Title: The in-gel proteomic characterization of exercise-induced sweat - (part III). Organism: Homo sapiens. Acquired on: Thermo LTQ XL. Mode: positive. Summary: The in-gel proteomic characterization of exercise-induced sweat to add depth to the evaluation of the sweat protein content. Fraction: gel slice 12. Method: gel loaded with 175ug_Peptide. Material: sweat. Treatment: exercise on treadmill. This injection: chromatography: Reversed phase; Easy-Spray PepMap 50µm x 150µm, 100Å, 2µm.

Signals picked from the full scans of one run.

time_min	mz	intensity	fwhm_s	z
48.98	1099.574	4.5e3	96	-
49.93	1269.409	4.4e3	38	-
49.93	377.119	3.5e3	38	-
50.50	1114.839	2.4e3	40	-
50.59	370.883	2.8e3	95	-
50.63	1208.384	2.7e3	23	2
50.80	357.067	2.5e3	114	-
50.88	1118.583	5.3e3	14	-
50.88	503.107	2.9e3	71	-
50.88	665.002	2.8e3	37	-
50.92	664.010	2.8e3	15	-
50.95	419.996	2.2e3	39	-
51.07	1056.525	4.4e3	20	-
51.10	871.432	2.5e3	28	-
51.10	1345.248	2.4e3	26	-
51.14	461.251	3.7e3	24	-
51.14	1143.913	3.5e3	31	-
51.24	1143.348	4.9e3	103	-
51.24	1201.626	3.2e3	49	-
51.41	1297.312	2.7e3	40	-
51.41	361.026	2.1e3	32	-
51.54	1116.782	2.8e3	15	-
51.60	1143.095	3.6e3	52	-
51.70	1142.848	4.4e3	35	-
51.70	1121.569	3.8e3	29	-
51.70	661.364	2.6e3	33	-
51.82	1720.844	5.7e3	28	-
51.82	641.025	5.1e3	37	-
51.82	1178.594	2.2e3	42	-
52.16	1345.249	3.0e3	19	-
52.16	678.972	2.7e3	56	-
52.16	1315.779	2.3e3	16	-
52.22	1129.546	2.1e3	25	-
52.30	1390.726	3.1e3	59	-
52.34	418.113	4.5e3	23	-
52.35	419.997	3.0e3	34	-
52.35	361.026	2.6e3	12	-
52.35	1314.776	2.0e3	25	-
52.35	1065.589	1.6e3	19	-
52.39	1116.783	2.5e3	25	-
52.39	1345.582	2.2e3	19	-
52.47	1016.542	2.8e3	68	-
52.47	475.004	2.5e3	12	-
52.47	1118.981	2.4e3	11	-
52.49	1296.976	3.0e3	24	-
52.49	1521.873	2.4e3	8	-
52.54	657.236	5.1e3	94	-
52.54	383.266	2.3e3	9	-
52.58	1579.137	3.1e3	7	-
52.62	1112.381	4.2e3	12	-
52.64	1144.248	3.2e3	11	-
52.64	357.148	2.9e3	9	-
52.67	351.176	4.0e3	88	-
52.67	1008.545	3.4e3	25	-
52.67	1144.917	3.3e3	5	-
52.67	850.442	3.0e3	17	-
52.67	1291.630	2.6e3	12	-
52.70	1121.568	3.1e3	13	-
52.72	880.444	3.3e3	30	-
52.74	845.448	3.2e3	15	-
52.74	445.256	1.9e3	11	-
52.77	1144.580	3.0e3	12	-
52.79	780.454	3.7e3	7	-
52.79	413.267	3.5e3	86	-
52.83	369.243	1.8e3	11	-
52.84	441.210	2.5e3	19	-
52.86	1345.583	4.4e3	23	-
52.86	1116.782	3.6e3	14	-
52.86	1111.089	2.8e3	8	-
52.86	418.113	1.9e3	21	-
52.91	461.251	2.9e3	12	-
52.91	503.108	2.2e3	12	-
52.91	666.285	1.5e3	14	-
52.93	1177.587	3.3e3	29	-
52.93	370.883	2.7e3	29	-
52.95	1115.782	3.7e3	17	-
52.99	1144.583	3.6e3	7	-
52.99	420.992	1.8e3	16	-
52.99	417.034	1.5e3	14	-
53.00	1008.545	2.1e3	8	-
53.05	1110.583	4.4e3	11	-
53.11	1178.588	2.3e3	11	-
53.11	361.026	2.2e3	53	-
53.13	1116.583	4.5e3	63	-
53.13	1120.566	4.0e3	50	-
53.19	445.256	2.5e3	20	-
53.28	369.243	5.7e3	25	-
53.28	351.233	5.6e3	22	-
53.28	1113.583	5.1e3	50	-
53.28	405.264	4.8e3	25	-
53.28	387.254	4.2e3	14	-
53.28	449.228	3.6e3	14	-
53.28	357.067	3.5e3	89	-
53.28	523.263	1.9e3	18	-
53.36	461.221	2.8e3	29	-
53.36	409.220	2.4e3	16	-
53.36	933.485	2.2e3	25	-
53.36	1144.249	2.0e3	16	3
53.48	1116.784	3.3e3	37	-
53.48	779.953	3.3e3	35	-
53.51	850.444	2.5e3	18	-
53.55	1314.778	2.8e3	39	-
53.55	1202.695	2.1e3	23	-
53.61	441.210	5.8e3	23	-
53.61	1017.043	2.9e3	48	-
53.61	1009.046	2.7e3	49	-
53.67	1345.585	2.2e3	37	-
53.89	1110.583	2.3e3	31	-
53.95	1521.816	3.3e3	21	-
53.95	353.230	2.7e3	12	-
53.95	383.266	2.3e3	33	-
53.97	1115.781	5.0e3	37	-
53.99	358.889	1.9e3	13	-
54.01	1120.564	3.0e3	8	-
54.01	413.267	2.9e3	57	-
54.05	850.443	2.4e3	6	-
54.05	370.883	2.0e3	14	-
54.08	379.171	2.3e3	27	-
54.23	1103.981	2.2e3	10	-
54.25	1120.565	3.8e3	47	-
54.27	1009.045	3.2e3	17	-
54.33	413.266	3.0e3	19	-
54.45	353.230	2.4e3	21	-
54.50	370.883	3.6e3	60	-
54.53	1116.583	4.8e3	24	-
54.53	682.865	2.5e3	15	-
54.56	357.148	2.2e3	25	-
54.71	367.993	2.1e3	21	-
54.81	1345.919	2.6e3	12	-
54.83	682.859	2.2e3	8	-
54.88	361.026	2.5e3	22	-
54.91	1116.985	2.4e3	16	-
55.03	427.246	2.4e3	18	-
55.03	357.067	2.3e3	13	-
55.04	1113.585	5.9e3	24	-
55.10	353.248	1.8e3	10	-
55.21	657.236	3.7e3	24	-
55.23	413.267	4.3e3	6	-
55.25	1521.739	5.0e3	16	-
55.27	351.215	3.1e3	32	-
55.29	664.343	3.4e3	16	-
55.33	357.068	2.6e3	16	-
55.37	1201.691	3.9e3	70	-
55.40	353.230	2.8e3	30	-
55.40	409.220	2.7e3	34	-
55.44	360.029	5.7e3	14	-
55.44	413.267	4.1e3	24	-
55.44	365.194	2.4e3	10	-
55.48	1522.405	2.7e3	27	-
55.55	1116.583	5.7e3	10	-
55.55	932.481	4.5e3	70	-
55.60	1116.385	4.5e3	16	-
55.63	758.417	3.3e3	37	-
55.66	1515.741	6.1e3	16	3
55.66	357.148	5.2e3	16	-
55.66	437.215	4.3e3	65	-
55.66	1045.565	4.3e3	13	-
55.66	486.283	3.4e3	16	-
55.72	456.141	4.4e3	16	-
55.74	657.236	3.9e3	28	-
55.76	371.164	2.8e3	12	-
55.88	1116.584	5.0e3	10	-
55.88	367.993	3.0e3	21	-
55.92	1045.565	4.3e3	68	-
55.97	415.037	5.8e3	54	-
55.97	992.526	3.9e3	35	-
55.98	456.141	4.1e3	12	-
56.00	453.989	3.4e3	25	-
56.07	1170.586	5.4e3	10	-
56.11	758.416	3.4e3	11	-
56.14	664.342	3.1e3	39	-
56.18	471.190	4.3e3	10	-
56.21	493.172	5.6e3	11	-
56.30	657.235	3.6e3	24	-
56.30	1120.565	3.5e3	19	-
56.36	682.859	2.6e3	35	-
56.38	387.254	5.6e3	20	-
56.41	443.211	4.8e3	12	-
56.50	1516.068	4.2e3	20	-
56.55	1116.384	4.6e3	53	-
56.58	1112.583	3.6e3	19	-
56.60	437.214	3.3e3	36	-
56.60	413.266	3.2e3	33	-
56.83	1521.945	5.1e3	33	-
56.83	415.223	4.7e3	32	-
56.83	581.202	4.0e3	33	-
57.08	504.263	2.9e3	33	-
57.13	530.204	3.6e3	41	-
57.22	1112.782	4.7e3	14	-
57.31	664.342	2.7e3	12	-
57.39	1116.785	4.0e3	21	-
57.42	357.067	3.1e3	70	-
57.42	437.215	2.2e3	16	-
57.46	1112.584	5.3e3	21	-
57.49	475.158	3.5e3	36	-
57.49	383.168	3.5e3	59	-
57.59	1113.583	4.2e3	24	-
57.63	367.227	5.3e3	7	-
57.65	1306.309	5.1e3	48	-
57.65	1008.545	2.3e3	12	-
